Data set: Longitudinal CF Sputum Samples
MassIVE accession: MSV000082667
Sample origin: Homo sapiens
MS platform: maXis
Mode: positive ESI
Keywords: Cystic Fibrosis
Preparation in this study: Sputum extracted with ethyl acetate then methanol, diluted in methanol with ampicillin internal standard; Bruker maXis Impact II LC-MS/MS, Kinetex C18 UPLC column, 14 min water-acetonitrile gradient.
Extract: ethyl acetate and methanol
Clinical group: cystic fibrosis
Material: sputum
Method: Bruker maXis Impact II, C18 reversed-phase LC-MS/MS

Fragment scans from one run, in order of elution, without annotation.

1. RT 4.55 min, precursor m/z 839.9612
(120.0806,6), (229.1577,8), (243.1683,7), (327.1360,7), (372.1927,6)
(417.7247,6), (440.2134,16), (478.2556,6), (536.1849,6), (539.2769,24)
(569.8213,6), (572.3150,6), (578.3182,9), (616.2894,7), (654.3403,6)
(677.8466,8), (679.7022,7), (686.9860,7), (695.2154,6), (765.3704,9)
(782.3947,7), (802.4055,6), (803.2161,6), (836.4693,13), (837.4434,8)
(837.4829,9), (838.0786,8), (839.9627,100)

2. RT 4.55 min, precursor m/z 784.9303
(120.0798,21), (186.1202,30), (201.1185,12), (214.1180,84), (279.1713,39)
(313.1864,97), (392.2641,16), (412.2162,13), (426.2689,35), (428.2467,13)
(539.2859,12), (554.3294,44), (589.3031,22), (590.2994,12), (619.3277,11)
(645.8481,37), (646.3555,35), (646.8510,28), (647.3569,13), (665.8220,11)
(702.3903,66), (702.9058,40), (703.9073,11), (781.3719,11), (781.4330,15)
(783.3578,12), (783.4212,14), (784.9330,100)

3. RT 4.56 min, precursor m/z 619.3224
(110.0681,10), (120.0775,38), (121.0884,22), (129.1033,27), (132.0814,20)
(159.0934,19), (183.1105,10), (198.0857,12), (200.1386,12), (205.0982,14)
(207.1116,24), (227.1967,11), (229.1183,26), (231.0934,10), (235.1059,13)
(240.1311,20), (279.1714,14), (302.1481,100), (303.1374,13), (309.1551,11)
(316.1732,13), (342.1970,13), (343.2031,11), (344.1310,11), (389.1829,15)
(510.9770,11), (540.0052,16), (568.2795,11)

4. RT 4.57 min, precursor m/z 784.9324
(186.1210,39), (213.1579,24), (214.1171,100), (215.1285,16), (242.1432,19)
(253.1191,18), (265.1548,16), (279.1677,72), (280.1667,17), (313.1866,37)
(342.2294,20), (374.2407,15), (392.2464,16), (426.2686,57), (554.3291,18)
(556.3316,17), (589.3192,23), (620.2988,15), (645.8552,28), (646.3545,27)
(646.8602,20), (653.3478,18), (702.3998,63), (702.8824,39), (703.3892,17)
(782.4373,19), (783.3709,16), (784.9228,97)

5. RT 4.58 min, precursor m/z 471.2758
(84.0818,9), (120.0788,29), (129.0994,12), (183.1491,15), (229.1519,100)
(230.1551,15), (233.1630,27), (240.1412,9), (253.1646,24), (262.1584,10)
(275.1368,14), (278.1526,11), (298.1562,10), (308.0898,9), (316.1594,9)
(333.2006,8), (354.3524,9), (361.1103,11), (366.7287,9), (374.1431,17)
(391.2316,9), (397.2071,9), (405.2100,9), (405.7054,9), (417.2619,14)
(422.2041,9), (455.6998,9), (466.2754,9)

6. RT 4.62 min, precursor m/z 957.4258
(204.0848,11), (355.1696,8), (401.3702,10), (662.8568,9), (680.3997,9)
(691.8261,9), (732.3751,8), (733.2471,8), (777.0176,9), (829.4063,9)
(833.9260,9), (846.1917,9), (846.3417,9), (861.3924,11), (869.1323,8)
(878.4582,9), (885.0139,9), (892.4717,8), (908.3243,9), (945.1147,8)
(950.1409,8), (952.5300,8), (953.9253,9), (954.0101,9), (955.0193,8)
(955.1413,9), (955.4742,17), (957.4254,100)

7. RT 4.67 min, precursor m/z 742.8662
(104.0552,22), (120.0802,20), (132.1003,13), (169.1381,12), (180.1010,11)
(213.0877,15), (246.0956,19), (258.1433,11), (288.2121,18), (333.1216,20)
(407.7599,12), (510.3554,15), (555.3450,13), (564.3069,19), (577.5569,12)
(581.4115,13), (583.1609,12), (622.8151,13), (647.3224,12), (677.3330,17)
(677.8397,22), (679.3557,17), (690.2789,20), (730.3034,12), (734.3475,14)
(735.3584,12), (740.9173,14), (742.8668,100)

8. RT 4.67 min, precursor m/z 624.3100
(86.0966,16), (102.0558,13), (120.0822,15), (124.0851,8), (143.1223,10)
(185.1633,36), (199.1827,10), (203.1358,8), (215.1466,8), (217.1331,7)
(226.1043,7), (229.1105,10), (243.1726,9), (247.1108,100), (257.1409,10)
(360.2280,8), (425.6957,7), (440.7350,7), (475.2551,8), (488.7484,10)
(501.7620,12), (518.7839,7), (554.5735,7), (561.2461,7), (574.2999,7)
(593.7388,7), (622.0228,30), (622.3284,9)

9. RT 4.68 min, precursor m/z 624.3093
(86.0969,10), (121.0863,6), (185.1651,30), (186.1660,4), (212.1036,5)
(213.1609,19), (217.1409,5), (229.1532,5), (233.1643,5), (243.1702,5)
(247.1098,100), (248.1175,12), (249.1099,6), (285.1315,5), (302.1567,5)
(314.1505,5), (328.1823,6), (376.2500,4), (388.1834,5), (398.2117,6)
(415.1751,4), (487.7713,6), (501.2126,5), (501.7568,7), (527.2604,5)
(548.2963,5), (621.3492,4), (622.0354,23)

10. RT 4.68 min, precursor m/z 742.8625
(104.0513,7), (120.0797,9), (200.1418,5), (201.0732,6), (202.0815,5)
(217.1150,6), (229.0643,6), (229.1529,5), (246.0952,26), (315.1150,6)
(316.1552,7), (333.1207,8), (341.1823,5), (397.2878,7), (399.2333,7)
(417.2393,6), (435.1741,7), (462.1806,9), (480.1862,15), (564.3039,9)
(579.2590,10), (677.3322,11), (677.3816,5), (679.8510,5), (733.3401,6)
(734.3639,8), (737.4381,5), (742.8625,100)

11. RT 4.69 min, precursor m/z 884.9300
(229.1537,30), (230.1591,11), (326.2061,13), (346.1470,8), (363.1494,21)
(434.1859,10), (517.2816,8), (572.2148,22), (612.3090,10), (617.2712,10)
(626.2769,13), (627.2862,13), (643.2515,17), (655.3388,8), (702.3476,8)
(716.4408,9), (741.8766,8), (743.3793,10), (750.3878,8), (756.3394,12)
(806.3576,8), (813.4066,12), (814.4109,16), (832.4148,9), (843.1210,8)
(871.7710,12), (881.9656,10), (884.9193,100)

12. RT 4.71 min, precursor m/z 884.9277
(120.0808,9), (155.0719,5), (177.0856,6), (229.1551,21), (258.1067,11)
(326.2098,13), (363.1471,11), (434.1864,12), (531.2891,7), (547.2855,8)
(566.2800,5), (626.2820,11), (643.2563,8), (703.3724,6), (747.4286,7)
(756.3362,11), (790.3779,5), (796.9039,10), (797.3890,17), (832.3895,12)
(832.9102,24), (867.3971,5), (876.9435,9), (880.7032,6), (882.3830,6)
(882.8979,8), (883.1424,5), (884.9272,100)

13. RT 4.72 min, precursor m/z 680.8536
(102.0579,11), (166.0851,16), (173.0930,16), (201.0914,14), (201.1179,10)
(226.1174,26), (229.1116,11), (229.1557,12), (279.1653,21), (288.1210,16)
(339.1978,33), (428.2327,11), (487.2629,11), (488.2215,14), (495.7591,11)
(504.2780,100), (505.2830,38), (505.8290,12), (516.2319,16), (517.2277,19)
(519.7869,11), (520.9293,12), (541.8013,12), (567.3257,16), (600.3046,12)
(629.3063,18), (631.3087,11), (659.2873,11)

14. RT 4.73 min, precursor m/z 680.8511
(102.0507,9), (120.0789,27), (132.0788,13), (136.0835,12), (166.0893,34)
(173.0911,11), (185.1300,11), (201.0838,17), (226.1168,30), (242.1441,10)
(245.0779,10), (279.1722,15), (288.1173,14), (304.1663,12), (327.2256,9)
(339.1997,43), (429.1862,11), (486.2589,9), (488.2477,14), (504.2823,100)
(505.2883,33), (516.2296,42), (567.3090,11), (598.8268,11), (617.3574,25)
(629.3137,20), (630.3231,13), (662.6887,9)

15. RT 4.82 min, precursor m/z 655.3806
(212.1017,21), (231.1687,21), (246.0889,40), (325.1844,23), (341.2224,15)
(345.1584,17), (345.2070,14), (359.1724,94), (360.1721,25), (425.2307,32)
(427.2377,19), (440.2837,19), (442.2662,100), (443.2671,16), (444.2594,27)
(458.2440,26), (472.2603,68), (473.2632,31), (509.2688,27), (510.2717,11)
(543.3433,23), (554.2940,18), (555.3120,13), (555.3528,11), (571.3232,69)
(572.3329,25), (594.3585,25), (622.3524,28)

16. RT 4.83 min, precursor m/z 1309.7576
(216.1401,7), (384.1341,6), (516.2821,6), (571.3041,7), (571.3428,6)
(628.3639,6), (705.2938,12), (710.3917,7), (739.4381,18), (740.4341,22)
(812.7916,7), (819.3871,8), (838.5429,7), (850.4828,10), (868.4983,19)
(869.5018,8), (1007.5446,7), (1046.0269,7), (1052.8690,8), (1078.6116,7)
(1083.5027,6), (1092.0005,6), (1109.0242,6), (1153.1832,6), (1173.5341,6)
(1256.1332,7), (1301.0599,7), (1309.7537,100)

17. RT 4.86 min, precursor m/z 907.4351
(124.0805,6), (186.9993,5), (219.1094,6), (237.1296,6), (246.0764,6)
(276.1191,5), (347.1526,11), (438.2389,5), (462.1735,5), (474.2020,5)
(492.2852,5), (555.2744,6), (579.2566,11), (734.3942,6), (735.8500,7)
(769.8828,16), (815.0593,6), (849.4370,6), (862.4164,7), (862.9085,7)
(863.4373,6), (871.1606,7), (883.4814,5), (904.5109,6), (904.9459,11)
(905.3124,6), (905.4550,7), (907.4328,100)

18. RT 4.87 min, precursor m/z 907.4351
(86.0977,4), (219.1004,5), (246.0875,7), (276.1203,10), (288.0936,4)
(314.1923,4), (315.1608,4), (333.1128,7), (347.1577,10), (396.2338,4)
(500.2300,5), (516.3226,4), (616.3421,5), (693.2961,6), (733.8593,8)
(734.3491,4), (745.3835,4), (769.3734,6), (770.3633,6), (784.3766,4)
(812.4459,5), (837.8495,5), (843.8788,4), (862.3993,7), (904.4496,7)
(904.9543,10), (905.4442,7), (907.4362,100)

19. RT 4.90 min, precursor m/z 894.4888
(222.0847,9), (229.1549,100), (275.1284,8), (298.1855,10), (339.3873,8)
(486.2847,9), (489.2460,8), (511.2619,9), (530.2926,35), (531.2994,19)
(546.2267,8), (631.8489,8), (682.7665,8), (702.8726,11), (729.9244,9)
(730.3453,11), (747.3875,12), (758.4158,9), (764.5295,8), (813.4125,45)
(838.7011,8), (869.3207,8), (885.4772,20), (885.9700,19), (886.0363,9)
(886.4823,18), (891.8312,12), (892.5165,9)

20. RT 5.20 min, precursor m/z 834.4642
(184.0752,13), (280.1597,13), (322.1424,14), (374.2216,10), (377.1754,10)
(450.2413,25), (457.7014,9), (519.2139,14), (534.1953,11), (563.3259,34)
(564.3306,16), (649.6179,11), (662.3810,16), (666.2776,14), (695.3793,11)
(703.4059,12), (703.8907,10), (704.9056,12), (775.4644,14), (778.4152,10)
(779.3580,16), (780.3766,15), (782.4338,10), (794.0320,10), (831.5135,17)
(831.9214,10), (832.1064,10), (834.4608,100)

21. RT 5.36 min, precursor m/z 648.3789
(120.0782,17), (129.1008,15), (136.1338,15), (201.1254,10), (227.0716,9)
(227.1755,12), (229.1027,9), (229.1548,100), (230.1552,13), (244.1073,9)
(315.1685,11), (340.1693,12), (342.2408,10), (401.2482,8), (417.1443,9)
(428.2442,9), (442.0130,8), (442.2603,20), (466.3009,10), (470.2576,14)
(535.6761,9), (571.0055,9), (598.3651,20), (635.3066,10), (638.8297,9)
(640.3565,13), (646.1080,13), (646.3397,8)

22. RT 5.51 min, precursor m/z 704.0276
(127.0821,4), (184.0735,100), (185.0764,4), (185.1692,3), (202.0819,4)
(245.1853,5), (337.2862,3), (438.2906,3), (518.3183,4), (546.8962,3)
(573.9846,4), (660.3655,3), (665.6981,5), (698.8947,4)

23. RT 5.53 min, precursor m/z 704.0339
(125.0001,5), (184.0730,100), (185.0800,6), (202.0815,4), (204.0652,3)
(213.1557,3), (339.2859,4), (349.1400,4), (350.1508,5), (536.0729,3)
(559.2883,4), (561.5148,5), (563.5392,6), (583.5029,4), (587.8725,3)
(612.3386,3), (634.8257,3), (646.2838,4), (656.9393,3), (698.0331,3)
(701.5597,3), (701.8388,5), (704.0302,5)

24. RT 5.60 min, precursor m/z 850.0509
(155.0818,9), (160.0944,9), (165.1055,7), (184.0728,18), (185.1598,11)
(189.0905,7), (191.0903,7), (191.1162,7), (206.1020,7), (242.1424,8)
(293.1262,7), (303.0798,7), (326.2312,7), (393.1493,7), (412.2622,8)
(414.2826,8), (467.3137,8), (482.1968,10), (518.2983,8), (576.3967,7)
(636.1957,8), (650.4468,8), (745.8492,8), (808.0009,100), (808.9976,37)
(817.0711,8), (831.4234,8), (850.0479,17)

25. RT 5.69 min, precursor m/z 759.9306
(125.0017,9), (138.0610,18), (168.0639,29), (184.0718,52), (185.0748,13)
(188.1134,12), (201.1180,12), (204.0844,31), (252.2660,9), (274.0912,100)
(292.1050,27), (366.1394,78), (367.1437,18), (387.2858,10), (454.1561,18)
(502.4935,11), (505.1426,9), (506.2810,10), (520.4554,9), (520.5059,29)
(521.5097,26), (528.1773,11), (577.5228,11), (586.8284,10), (657.2297,16)
(683.8484,10), (697.3378,9), (726.0584,9)

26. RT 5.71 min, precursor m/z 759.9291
(84.0463,10), (138.0510,13), (167.0277,30), (168.0694,13), (184.0730,100)
(204.0840,38), (256.0792,11), (265.2750,9), (274.0898,65), (339.2420,8)
(366.1395,59), (367.1391,13), (371.2222,9), (467.2570,9), (520.5070,47)
(521.5143,17), (522.6840,12), (528.1926,11), (539.5343,9), (575.8240,10)
(577.5140,15), (582.7964,9), (674.2664,15), (687.8587,9), (700.4239,9)
(711.3333,10), (711.3733,10), (754.6188,14)

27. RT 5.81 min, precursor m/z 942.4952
(136.0722,31), (187.1106,30), (203.0992,33), (204.0804,28), (253.1120,32)
(255.1214,33), (365.2204,34), (366.1371,100), (405.1936,29), (482.8094,45)
(494.7925,33), (520.5187,28), (620.5928,44), (652.0142,37), (657.2436,90)
(700.5702,27), (739.4478,40), (761.4686,30), (768.4102,30), (773.0973,31)
(803.7644,29), (812.5987,28), (828.0672,33), (844.6218,32), (876.2017,30)
(888.1987,27), (890.7731,35), (939.4766,29)

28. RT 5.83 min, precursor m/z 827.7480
(136.0760,52), (184.0793,7), (253.1180,100), (254.1232,11), (412.2561,10)
(481.2827,11), (502.2546,7), (585.7485,8), (616.2879,7), (618.3252,6)
(638.2693,6), (653.3054,7), (668.2653,8), (716.8110,8), (717.3080,7)
(724.3862,7), (752.3264,13), (752.8438,13), (753.3461,6), (753.8411,7)
(778.4821,12), (798.0430,6), (798.7078,7), (818.8831,8), (825.3656,15)
(825.6933,8), (825.8643,16), (826.1788,6)

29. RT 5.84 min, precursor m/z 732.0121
(104.0497,9), (120.0816,8), (135.1157,10), (184.0733,100), (229.1125,14)
(244.1105,8), (257.1855,8), (307.3015,10), (337.2665,22), (338.2725,11)
(339.2897,79), (340.2895,22), (364.2619,9), (392.2930,13), (393.2968,8)
(462.2846,9), (467.2053,9), (493.7415,8), (513.2507,14), (571.5436,8)
(589.5543,11), (591.5253,8), (593.9768,9), (604.7639,9), (613.9915,8)
(631.0271,9), (659.3243,9), (661.3127,17)

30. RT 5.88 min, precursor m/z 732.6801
(86.0958,6), (120.0795,5), (184.0734,100), (185.0828,7), (267.1422,6)
(275.0511,6), (337.2729,13), (339.2898,56), (340.2924,14), (349.1650,6)
(379.6960,7), (385.1759,5), (392.2906,22), (393.2964,6), (397.1804,7)
(413.1871,6), (513.2611,6), (554.9718,6), (588.5416,8), (589.5621,18)
(590.5533,15), (590.5916,6), (636.6276,5), (659.3170,8), (660.3123,7)
(696.4380,7), (729.5651,8), (730.5422,6)

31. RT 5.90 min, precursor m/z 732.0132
(149.1295,6), (181.1133,6), (184.0726,100), (185.0768,7), (233.0808,6)
(265.2497,6), (337.2755,20), (339.2894,61), (340.2901,36), (342.2067,10)
(391.2066,7), (392.2878,28), (393.2964,14), (449.4777,7), (467.3325,7)
(493.7583,6), (512.2564,9), (579.2745,9), (587.5330,6), (589.5610,11)
(590.5547,20), (591.5324,10), (604.2823,7), (605.2710,7), (652.2998,6)
(659.3206,13), (661.3187,6), (719.3807,7)

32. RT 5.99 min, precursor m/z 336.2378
(84.0807,9), (86.0943,5), (101.1062,4), (127.0856,8), (129.1015,100)
(133.0648,5), (139.0484,4), (141.1041,7), (152.1464,5), (171.1155,5)
(182.9471,5), (186.1237,26), (193.0704,4), (207.1526,6), (211.2044,13)
(225.1369,8), (238.2443,5), (243.1436,9), (254.1907,9), (276.1543,8)
(280.2597,7), (281.2008,7), (299.2067,13), (299.2796,12), (310.2304,5)
(316.2859,6), (320.2072,6), (328.2347,6)

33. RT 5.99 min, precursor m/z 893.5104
(185.1639,9), (202.1742,8), (229.1544,100), (231.1647,10), (452.2885,8)
(470.2604,21), (483.2140,7), (535.2966,9), (540.3549,7), (543.2774,8)
(555.9001,11), (589.3110,8), (629.5399,24), (630.5474,16), (640.3651,10)
(691.8896,8), (721.2843,8), (779.4016,8), (788.7840,10), (792.4311,7)
(792.9543,13), (796.5231,7), (849.4820,13), (868.5155,21), (869.6566,8)
(890.9519,8), (891.8212,10), (893.5090,8)

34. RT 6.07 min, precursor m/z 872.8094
(101.0685,7), (187.1454,7), (215.1376,13), (264.2700,6), (282.2804,16)
(306.1458,12), (343.1932,16), (437.1895,15), (444.3347,7), (453.1674,22)
(454.1675,20), (455.1668,25), (456.1696,8), (457.1988,10), (459.2324,5)
(462.2484,7), (462.3410,100), (463.3482,14), (575.3321,7), (615.8312,5)
(770.7576,5), (771.0981,9), (774.4337,7), (789.7672,8), (833.4402,5)
(833.7793,8), (866.7956,6), (872.8073,18)

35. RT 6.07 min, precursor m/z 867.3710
(437.1929,8), (453.1662,100), (454.1699,25), (455.1676,10), (603.5336,4)

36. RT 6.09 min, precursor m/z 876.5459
(187.1443,6), (188.1466,4), (215.1376,6), (264.2678,30), (265.2709,6)
(266.2810,11), (282.2785,62), (283.2826,17), (300.2925,8), (301.2885,6)
(343.1956,12), (437.2012,6), (438.2029,5), (444.3332,33), (445.3329,15)
(462.2508,4), (462.3411,100), (463.3438,24), (464.3438,4), (575.3362,4)
(603.5307,8), (722.3962,3)

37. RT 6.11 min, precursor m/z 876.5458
(85.0267,7), (86.0967,4), (101.0694,13), (136.0768,5), (184.0739,5)
(187.0731,5), (187.1424,12), (215.1370,10), (264.2675,56), (265.2711,5)
(282.2764,100), (283.2838,27), (284.1402,4), (300.2865,29), (343.1929,9)
(377.1852,4), (420.6903,5), (437.1930,11), (444.3283,57), (445.3334,11)
(446.3287,4), (454.1690,5), (462.3404,98), (463.3453,24), (603.5336,12)
(722.4089,6), (733.9558,4), (856.4567,4)

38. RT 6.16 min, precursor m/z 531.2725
(118.0890,10), (119.0856,100), (120.0873,14), (129.0521,5), (131.0885,3)
(133.0648,17), (133.0997,5), (135.0808,13), (137.1312,3), (139.0863,3)
(166.0408,3), (185.0939,4), (235.1689,3), (257.0168,3), (262.1142,5)
(263.1306,11), (264.2742,3), (281.1359,3), (389.2976,7)

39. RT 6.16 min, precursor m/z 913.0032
(243.1293,32), (249.1635,11), (261.1443,38), (359.2555,13), (374.2263,21)
(415.2206,15), (437.1891,100), (438.1981,19), (495.1487,34), (496.1536,14)
(497.1526,14), (499.1575,25), (499.2133,10), (499.2550,26), (500.2737,29)
(501.2657,14), (502.2960,26), (616.3510,18), (655.5646,16), (716.9173,11)
(782.4392,18), (782.9313,18), (844.4821,12), (846.9471,20), (847.4697,31)
(847.9631,17), (909.5570,10), (910.1517,18)

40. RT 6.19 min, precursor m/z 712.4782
(120.0894,3), (184.0680,4), (250.2512,3), (262.2518,4), (263.2363,5)
(280.2633,100), (281.2654,19), (298.2715,8), (415.2072,5), (437.1899,28)
(438.1951,6)

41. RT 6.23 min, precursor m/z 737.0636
(172.0715,15), (184.0732,100), (243.1057,27), (243.1315,14), (249.1575,16)
(277.1516,25), (315.1411,16), (332.1541,15), (348.1898,16), (349.1909,13)
(386.1714,15), (403.1930,17), (415.2041,14), (416.2170,19), (419.2287,13)
(437.1947,53), (449.7538,13), (516.2744,16), (518.2924,21), (519.2907,21)
(551.5020,21), (560.2787,14), (578.2907,14), (645.3132,18), (657.3375,14)
(669.3451,32), (725.8866,17), (734.5634,49)

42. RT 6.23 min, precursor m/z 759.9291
(86.0983,6), (167.0305,8), (168.0656,5), (169.0676,7), (184.0727,100)
(185.0776,14), (186.0787,9), (197.0707,5), (204.0851,25), (205.0884,7)
(264.2670,7), (274.0918,63), (275.0969,7), (292.1022,18), (293.1047,5)
(366.1425,35), (367.1453,9), (437.1919,8), (438.2020,8), (502.4932,11)
(503.4965,5), (520.5090,25), (521.5161,10), (577.5147,21), (578.5219,6)
(657.2324,13), (682.5534,7), (683.5638,5)

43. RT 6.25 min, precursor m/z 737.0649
(136.0744,30), (161.0904,29), (184.0722,100), (243.1052,18), (249.1588,25)
(277.1535,44), (302.1402,15), (315.1365,16), (323.1536,15), (361.2862,17)
(386.1614,21), (405.2107,14), (415.2104,15), (419.2308,17), (437.1942,48)
(485.2310,15), (499.2561,16), (516.2761,22), (518.2952,33), (519.2872,23)
(556.2747,23), (595.8226,23), (631.3779,25), (632.3858,17), (669.3555,14)
(669.8528,22), (733.5596,16), (734.5706,45)

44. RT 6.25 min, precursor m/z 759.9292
(120.0471,5), (138.0558,11), (168.0645,15), (184.0734,100), (185.0780,5)
(197.0435,8), (204.0861,25), (264.2665,8), (274.0894,82), (275.0942,19)
(292.1011,40), (366.1375,65), (367.1418,6), (367.1710,5), (368.1384,5)
(415.2102,5), (437.1918,8), (438.1950,8), (520.5093,26), (521.5150,21)
(522.5229,5), (577.5187,17), (657.2413,5), (658.2495,5), (682.5541,6)
(755.3861,5), (757.3779,6), (757.6924,7)

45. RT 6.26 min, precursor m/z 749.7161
(97.1108,14), (136.0771,33), (184.0718,100), (185.0718,15), (249.1604,84)
(250.1662,19), (277.1519,64), (337.2718,17), (348.1921,31), (355.2301,16)
(359.2513,20), (361.2706,71), (362.2793,24), (363.2819,17), (366.1400,19)
(392.2919,19), (415.2086,28), (416.2103,17), (419.2272,27), (425.1690,15)
(437.1922,71), (518.2872,20), (605.5483,80), (606.5500,59), (609.5189,14)
(667.2986,20), (746.5989,19), (749.7115,33)

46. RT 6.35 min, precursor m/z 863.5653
(151.1496,5), (184.0692,17), (204.0904,5), (219.1336,5), (261.0380,4)
(264.2659,13), (265.2734,9), (282.2774,5), (285.0365,4), (341.3087,4)
(352.2652,4), (364.1903,6), (466.3559,5), (520.5072,13), (521.4984,9)
(530.2842,4), (591.8427,5), (600.5125,4), (601.5219,6), (603.5339,100)
(604.5464,32), (605.5520,15), (606.5431,5), (735.2775,5), (805.7846,5)
(809.6768,7), (844.6038,8), (861.3931,4)

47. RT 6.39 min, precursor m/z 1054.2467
(352.2242,3), (358.1705,100), (359.1769,17), (360.1740,4), (439.2008,3)
(471.2531,4), (472.2520,3), (603.2974,3), (724.0934,3), (731.2484,3)
(908.4468,4), (1051.5612,3), (1051.7976,4), (1052.2437,3), (1054.2454,15)

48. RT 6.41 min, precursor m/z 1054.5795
(130.0463,4), (182.0802,5), (184.0690,7), (247.1139,5), (299.2267,5)
(306.1408,4), (341.1453,4), (358.1711,100), (360.2304,5), (367.1253,4)
(423.1693,5), (471.2533,8), (473.2560,5), (478.2884,6), (509.0037,4)
(513.2294,5), (522.2479,4), (524.3347,5), (551.3213,4), (644.2805,4)
(671.7889,8), (826.8451,5), (922.0046,7), (935.8883,4), (995.0693,5)
(1003.0382,4), (1016.2209,4), (1033.1171,5)

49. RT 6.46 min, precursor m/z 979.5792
(147.1148,4), (203.1813,3), (337.2724,99), (338.2787,12), (339.2798,5)
(340.2964,3), (361.2717,100), (362.2779,32), (478.2908,41), (479.2933,9)
(482.3267,5), (484.2832,3), (500.2808,4), (502.2924,58), (503.2945,22)
(504.2966,4), (922.0003,5)

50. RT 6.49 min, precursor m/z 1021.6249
(184.0732,54), (277.1570,11), (305.1164,7), (361.2737,26), (362.2723,12)
(481.2335,18), (502.2982,12), (520.3392,100), (520.5128,11), (521.3376,19)
(522.3565,14), (524.2740,74), (524.3704,7), (525.2866,7), (526.2868,8)
(542.3214,7), (544.3383,14), (545.3550,13), (551.3416,8), (566.3070,9)
(584.2803,7), (628.5433,9), (631.7368,8), (657.2328,15), (687.3231,7)
(850.2495,7), (967.1058,8), (1019.1235,9)

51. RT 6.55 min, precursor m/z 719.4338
(101.0662,8), (118.0485,5), (120.0794,5), (121.1015,6), (123.0455,6)
(184.0714,100), (199.1103,5), (200.1026,30), (200.1385,5), (231.1135,5)
(253.1069,5), (258.1263,5), (260.1114,6), (268.2321,7), (269.1342,6)
(274.1324,5), (282.2737,5), (283.1474,5), (339.2604,7), (340.2655,8)
(356.2889,11), (361.2590,6), (364.1541,6), (437.1902,5), (439.3246,7)
(467.3180,15), (483.0360,6), (646.0328,7)
